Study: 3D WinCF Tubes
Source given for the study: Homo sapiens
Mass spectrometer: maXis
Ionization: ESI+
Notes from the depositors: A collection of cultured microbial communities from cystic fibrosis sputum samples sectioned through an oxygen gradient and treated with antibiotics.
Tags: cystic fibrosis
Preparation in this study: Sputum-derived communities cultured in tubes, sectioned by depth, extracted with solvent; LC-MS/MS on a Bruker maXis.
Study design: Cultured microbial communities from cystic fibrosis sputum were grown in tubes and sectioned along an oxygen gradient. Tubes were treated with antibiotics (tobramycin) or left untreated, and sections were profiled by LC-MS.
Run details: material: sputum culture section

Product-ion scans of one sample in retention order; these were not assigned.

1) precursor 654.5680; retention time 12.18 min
651.549 55
651.283 46
633.524 65
619.711 71
618.543 51
618.505 61
617.520 45
587.563 56
500.273 45
375.256 48
373.242 58
356.775 54
356.317 44
355.252 68
342.323 43
341.297 45
340.291 46
339.287 64
317.212 100
313.261 55
307.002 46
285.132 44
280.266 55
277.217 56
277.176 49
257.226 54
233.224 51
205.192 52
173.117 43
171.142 68
167.146 74
153.127 69
151.115 68
149.139 86
115.084 51
93.076 59

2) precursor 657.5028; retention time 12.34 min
657.508 100
620.535 10
603.535 10
594.917 12
590.972 10
589.480 10
587.503 10
587.461 31
578.929 10
576.922 11
570.557 12
539.113 10
517.376 10
472.665 11
453.371 14
407.230 11
375.247 11
350.955 13
348.331 13
339.285 14
316.300 11
282.278 11
279.231 11
269.035 11
260.159 12
258.140 10
256.154 10
239.235 14
227.202 15
205.138 13
175.096 10
170.194 13
158.964 10
149.126 11
91.052 15
89.058 14

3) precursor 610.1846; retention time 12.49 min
608.566 20
608.522 15
448.501 14
438.296 21
419.993 16
418.993 23
415.040 23
400.989 15
395.183 14
387.194 14
358.068 14
356.075 27
355.803 14
355.071 100
343.002 15
337.276 12
318.287 13
314.348 13
313.282 13
310.312 24
308.225 15
301.065 35
299.062 41
285.012 29
284.263 29
281.050 22
268.996 14
266.998 41
239.095 47
222.086 24
221.084 41
175.094 12
167.054 24
149.044 35
106.940 16
87.974 17

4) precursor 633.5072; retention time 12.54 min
633.504 100
631.587 13
631.531 16
631.495 14
631.467 13
631.390 12
630.639 20
630.566 25
617.519 18
599.503 16
578.600 12
568.570 11
562.503 32
561.495 21
504.295 17
493.166 13
467.048 20
463.074 15
444.389 13
344.193 13
337.316 14
337.269 15
321.341 14
313.267 12
300.202 17
289.255 12
282.279 18
264.264 12
257.298 11
218.068 18
203.127 11
147.015 14
145.086 11
135.116 14
133.106 18
98.074 19

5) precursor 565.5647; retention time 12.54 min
563.552 14
563.504 17
563.443 22
563.297 16
563.155 11
562.517 22
562.382 13
539.230 11
509.388 12
423.360 15
391.009 14
334.817 17
327.344 14
312.346 11
311.286 20
310.311 44
309.343 12
299.306 24
284.283 14
283.285 17
282.283 32
281.288 12
280.302 11
267.054 11
264.271 100
252.266 15
235.100 13
233.180 19
199.102 12
196.095 16
153.026 23
135.118 15
134.016 15
132.985 16
109.105 16
102.091 22

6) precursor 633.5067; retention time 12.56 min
633.505 100
631.603 8
631.436 10
631.400 9
617.272 8
599.506 18
599.290 10
588.540 8
572.244 10
563.504 16
562.508 15
560.503 13
454.846 14
433.329 8
433.122 10
432.779 8
377.261 9
371.154 9
353.336 8
353.261 10
348.889 8
341.308 9
339.294 11
338.274 8
337.275 8
321.258 9
310.221 8
284.323 9
281.011 11
278.223 11
264.274 8
233.168 11
151.107 10
133.106 13
98.915 9
80.942 10

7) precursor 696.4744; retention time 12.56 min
694.632 21
692.644 7
681.598 5
657.521 9
641.503 6
641.334 7
639.502 11
627.528 7
605.168 7
592.380 6
561.505 51
561.369 8
560.627 8
560.501 100
551.405 6
517.377 6
514.862 6
478.006 6
396.254 7
369.177 6
342.204 7
322.296 8
312.298 6
311.295 9
310.273 7
283.268 6
265.153 6
242.292 7
240.236 5
233.168 6
231.112 8
226.048 9
206.136 8
203.127 6
175.133 8
101.053 6

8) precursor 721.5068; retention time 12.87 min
719.806 9
719.510 9
718.593 10
687.443 9
686.440 9
685.436 100
681.499 10
659.510 11
627.562 10
606.549 11
605.549 27
603.536 11
594.302 9
591.500 9
577.515 23
576.505 34
551.330 15
526.364 9
494.438 11
459.522 9
349.271 12
310.294 11
295.263 10
231.157 10
211.051 11
185.077 10
184.072 30
176.996 10
158.026 11
145.086 10
135.114 9
117.091 10
99.114 10
94.076 12
87.043 13
79.050 10

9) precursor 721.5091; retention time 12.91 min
719.604 4
685.504 8
685.438 100
685.044 4
666.457 5
664.458 7
663.462 10
648.025 4
645.578 4
608.387 7
607.392 5
605.545 11
578.534 5
577.515 6
576.508 5
551.392 4
551.326 7
495.267 8
481.324 4
363.334 5
285.985 4
266.249 4
264.271 4
184.074 8
157.126 4
150.136 4
113.094 5
87.042 10

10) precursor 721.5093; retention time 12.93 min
719.690 4
686.436 5
685.436 100
663.454 12
608.410 6
607.390 8
552.340 4
551.333 14
496.268 9
495.273 8
184.072 5
137.134 4
87.041 4

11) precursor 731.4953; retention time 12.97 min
729.384 6
704.472 4
689.444 5
688.444 36
687.443 92
686.437 100
686.214 5
685.435 15
648.819 5
617.515 8
607.407 4
607.374 4
551.326 5
491.022 4
488.893 4
415.224 6
339.286 6
301.212 4
276.194 4
184.075 11
177.123 4
173.119 4
123.077 4

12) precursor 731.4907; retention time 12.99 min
728.459 4
689.442 7
688.448 20
687.442 70
686.527 5
686.436 100
685.446 8
672.086 4
664.456 6
661.650 5
661.549 6
396.238 4
184.071 7
158.119 4
123.116 4

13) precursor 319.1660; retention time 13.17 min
319.167 100
317.196 11
304.138 18
303.140 15
291.141 13
278.148 51
268.159 12
262.110 11
261.179 16
261.117 13
260.163 9
260.109 12
256.266 11
245.972 16
245.103 14
238.113 13
237.112 31
236.110 26
233.129 9
229.079 12
225.125 11
214.115 20
213.115 39
212.126 14
212.104 11
211.106 15
201.104 15
200.110 17
186.066 10
176.111 13
176.090 11
175.104 11
160.080 11
124.084 9
116.854 17
72.032 10
